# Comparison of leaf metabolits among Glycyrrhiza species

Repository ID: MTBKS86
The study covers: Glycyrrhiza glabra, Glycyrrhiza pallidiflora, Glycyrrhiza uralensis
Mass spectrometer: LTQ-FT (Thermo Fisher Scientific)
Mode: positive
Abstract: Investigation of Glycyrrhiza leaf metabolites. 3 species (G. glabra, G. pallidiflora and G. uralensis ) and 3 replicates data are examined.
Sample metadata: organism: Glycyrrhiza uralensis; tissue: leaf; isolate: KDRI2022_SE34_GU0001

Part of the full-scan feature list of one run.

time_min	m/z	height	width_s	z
41.05	381.206	3.2e4	8	-
41.05	867.476	2.4e4	9	1
41.08	793.436	4.8e4	16	1
41.08	709.328	2.5e4	12	-
41.08	469.354	2.4e4	21	-
41.08	825.428	2.2e4	6	-
41.08	651.338	1.9e4	12	-
41.08	540.613	1.8e4	20	3
41.08	704.353	1.8e4	14	1
41.10	709.308	2.4e4	12	1
41.10	1046.548	1.9e4	8	-
41.14	669.349	3.7e4	11	1
41.14	901.481	2.7e4	21	-
41.14	1123.647	2.2e4	30	-
41.18	269.081	9.6e4	7	-
41.18	308.001	6.4e4	50	-
41.18	541.770	4.8e4	12	2
41.18	541.749	4.4e4	12	2
41.18	269.079	2.6e4	12	-
41.18	779.405	1.9e4	16	-
41.18	877.356	1.9e4	10	-
41.18	1105.490	1.7e4	10	1
41.23	1105.521	9.4e4	13	1
41.23	381.206	8.8e4	7	1
41.23	937.480	5.8e4	12	1
41.23	269.076	3.8e4	12	-
41.23	1083.581	3.3e4	13	1
41.23	851.405	2.5e4	10	1
41.23	379.039	2.5e4	21	-
41.23	1084.041	2.3e4	12	1
41.23	846.449	2.1e4	10	-
41.23	381.196	2.1e4	12	-
41.26	373.125	7.9e4	10	-
41.26	309.998	5.1e4	19	-
41.26	317.066	4.8e4	10	-
41.26	416.232	3.4e4	13	-
41.26	325.144	2.3e4	8	-
41.26	1102.700	2.0e4	119	-
41.26	463.212	1.9e4	8	-
41.29	814.454	8.3e4	13	1
